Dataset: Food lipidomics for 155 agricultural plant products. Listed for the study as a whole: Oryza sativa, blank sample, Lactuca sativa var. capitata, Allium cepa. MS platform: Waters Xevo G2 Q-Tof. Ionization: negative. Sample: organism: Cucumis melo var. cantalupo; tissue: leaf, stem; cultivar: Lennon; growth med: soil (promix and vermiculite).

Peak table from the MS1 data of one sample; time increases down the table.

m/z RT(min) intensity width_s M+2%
732.446 11.31 2.1e2 2 -
696.470 11.31 2.0e2 5 -
672.466 11.32 2.7e2 2 -
693.447 11.32 5.6e2 3 85
670.448 11.32 3.4e2 4 -
142.886 11.32 3.0e2 4 -
692.453 11.33 2.4e2 2 -
691.436 11.34 3.1e2 4 -
130.037 11.34 2.1e2 1 -
124.048 11.34 2.0e2 3 -
177.866 11.34 2.0e2 1 -
695.468 11.35 5.8e2 4 -
243.954 11.35 2.8e2 2 -
697.480 11.35 2.2e2 4 -
127.050 11.35 2.9e2 3 -
187.944 11.35 2.6e2 2 -
124.052 11.35 2.2e2 3 -
148.051 11.36 2.0e2 2 -
671.468 11.36 6.9e2 6 -
142.881 11.36 3.0e2 2 -
123.057 11.37 3.2e2 4 -
195.812 11.38 5.4e2 4 -
159.890 11.38 2.4e2 1 -
322.710 11.38 2.2e2 2 -
692.431 11.38 2.1e2 3 -
134.035 11.39 2.6e2 3 -
756.446 11.39 2.9e2 5 -
158.974 11.40 6.3e2 2 -
734.455 11.40 2.2e2 2 -
951.511 11.40 2.1e2 1 -
182.862 11.40 1.9e2 1 -
319.229 11.41 3.3e2 1 -
142.882 11.41 2.8e2 2 -
691.430 11.41 4.7e2 3 -
197.809 11.42 6.1e2 3 -
938.537 11.42 2.6e2 4 -
670.462 11.42 3.3e2 5 -
159.975 11.42 2.5e2 2 -
139.007 11.42 1.9e2 2 -
197.806 11.42 4.7e2 6 -
257.819 11.42 3.1e2 2 -
255.821 11.42 2.3e2 2 -
691.441 11.43 4.1e2 4 -
199.805 11.43 3.4e2 2 -
151.052 11.44 2.3e2 2 -
320.717 11.44 3.3e2 6 -
754.417 11.44 2.6e2 2 -
146.966 11.45 4.5e2 2 -
162.893 11.45 3.1e2 1 -
696.472 11.45 2.0e2 3 -
322.717 11.46 5.1e2 3 -
694.453 11.46 3.0e2 2 -
150.068 11.47 1.9e2 2 -
191.860 11.47 1.9e2 2 -
693.444 11.47 5.1e2 2 -
146.969 11.47 3.1e2 1 -
107.026 11.47 2.5e2 3 -
142.883 11.48 3.4e2 3 -
692.441 11.48 2.8e2 3 -
148.049 11.49 3.3e2 4 -
199.807 11.49 3.3e2 3 -
695.462 11.49 3.2e2 3 -
670.442 11.50 4.1e2 2 -
938.547 11.50 2.7e2 2 -
691.436 11.51 4.3e2 3 -
320.714 11.51 3.9e2 3 -
201.960 11.51 2.2e2 2 -
124.052 11.52 2.7e2 5 -
672.475 11.52 3.5e2 5 -
137.008 11.52 2.7e2 3 -
136.050 11.53 2.0e2 6 -
320.720 11.54 2.7e2 3 -
150.063 11.54 2.0e2 2 -
695.460 11.54 5.1e2 1 -
106.039 11.54 4.2e2 1 -
692.436 11.54 1.9e2 2 -
182.839 11.54 2.0e2 1 -
195.812 11.55 6.6e2 4 -
255.822 11.55 5.3e2 2 -
952.516 11.56 4.9e2 3 -
187.943 11.56 2.3e2 3 -
142.885 11.56 3.7e2 3 -
694.456 11.56 3.2e2 3 -
243.898 11.56 2.3e2 2 -
134.038 11.57 3.4e2 3 -
150.068 11.57 2.3e2 2 -
432.628 11.59 2.2e2 3 -
187.938 11.59 1.9e2 3 -
148.050 11.59 2.5e2 3 -
299.200 11.60 7.3e2 3 -
754.435 11.60 3.3e2 5 -
221.842 11.60 2.9e2 4 -
953.536 11.60 2.0e2 2 -
951.499 11.61 6.0e2 2 -
199.806 11.61 2.9e2 2 -
181.940 11.61 2.0e2 2 -
107.023 11.61 2.2e2 1 -
124.051 11.62 2.8e2 2 -
322.716 11.62 4.4e2 2 -
136.049 11.63 2.2e2 2 -
671.461 11.63 6.6e2 2 -
182.836 11.64 2.6e2 3 -
299.204 11.64 5.0e2 3 -
159.975 11.64 2.0e2 2 -
187.942 11.64 2.2e2 4 -
219.846 11.65 3.2e2 2 -
142.883 11.66 3.0e2 6 -
672.462 11.67 3.2e2 4 -
148.050 11.67 2.4e2 2 -
691.444 11.67 4.9e2 2 -
199.804 11.67 4.3e2 4 -
939.524 11.67 2.0e2 2 -
180.846 11.67 6.1e2 2 -
671.466 11.68 6.1e2 2 -
951.513 11.68 2.1e2 2 -
146.875 11.68 2.5e2 2 -
938.533 11.68 2.3e2 3 -
669.457 11.69 7.1e2 3 -
255.824 11.69 2.6e2 5 -
324.705 11.69 2.4e2 4 -
231.931 11.69 2.3e2 2 -
300.207 11.69 2.4e2 2 -
146.968 11.70 4.5e2 5 -
670.449 11.70 3.7e2 1 -
299.202 11.70 4.0e2 2 -
937.520 11.71 4.8e2 4 -
148.049 11.71 3.3e2 1 -
134.038 11.71 2.7e2 2 -
142.880 11.72 2.5e2 2 -
144.879 11.72 4.8e2 2 -
670.460 11.72 4.8e2 4 -
320.714 11.72 3.3e2 5 -
142.886 11.72 2.1e2 3 -
322.719 11.73 3.6e2 2 -
672.472 11.73 2.6e2 2 -
937.538 11.73 2.4e2 2 -
146.965 11.74 4.2e2 2 -
137.036 11.74 2.6e2 2 -
320.721 11.74 2.8e2 2 -
692.437 11.75 2.5e2 5 -
695.467 11.75 4.1e2 4 -
124.051 11.75 2.2e2 4 -
669.455 11.76 7.4e2 3 -
187.944 11.76 2.6e2 6 -
299.200 11.77 5.0e2 3 -
322.708 11.77 2.8e2 2 -
136.050 11.77 2.6e2 2 -
670.447 11.77 3.4e2 2 -
672.460 11.77 2.9e2 3 -
148.051 11.77 2.3e2 1 -
142.883 11.77 2.7e2 4 -
344.189 11.77 2.5e2 1 -
697.473 11.77 2.0e2 2 -
938.547 11.78 3.0e2 5 -
430.634 11.78 2.9e2 2 -
162.897 11.78 2.3e2 2 -
221.847 11.78 1.9e2 3 -
937.529 11.79 3.1e2 3 -
243.901 11.79 2.6e2 3 -
123.060 11.79 2.3e2 2 -
197.811 11.79 4.5e2 2 -
107.023 11.79 4.0e2 2 -
320.721 11.80 3.0e2 2 -
110.035 11.80 2.5e2 1 -
255.821 11.81 2.1e2 2 -
732.439 11.82 3.2e2 2 -
754.436 11.82 2.3e2 2 -
322.718 11.82 4.4e2 10 -
219.844 11.82 2.9e2 3 -
197.807 11.82 5.7e2 1 -
144.881 11.82 3.8e2 5 -
231.931 11.82 3.2e2 2 -
137.034 11.82 2.4e2 2 -
756.442 11.82 2.2e2 2 -
695.480 11.83 3.8e2 2 -
691.429 11.83 6.2e2 2 -
952.503 11.83 2.2e2 2 -
691.440 11.84 5.2e2 3 -
221.843 11.84 3.2e2 6 -
694.460 11.84 2.0e2 5 -
159.976 11.84 2.0e2 3 -
219.849 11.84 5.0e2 3 -
148.050 11.84 3.4e2 1 -
732.452 11.84 2.0e2 3 -
197.812 11.85 4.7e2 1 -
146.964 11.86 5.8e2 2 -
257.825 11.86 2.0e2 3 -
134.038 11.86 3.8e2 1 -
951.515 11.87 3.9e2 4 -
672.464 11.87 3.1e2 1 -
692.447 11.87 3.0e2 2 -
162.893 11.87 2.8e2 3 -
130.041 11.87 2.3e2 2 -
697.484 11.87 2.2e2 3 -
123.056 11.88 4.6e2 3 -
937.540 11.88 5.4e2 5 -
148.056 11.88 2.2e2 2 -
672.474 11.89 4.5e2 1 -
693.442 11.89 5.2e2 2 -
197.809 11.90 7.3e2 4 -
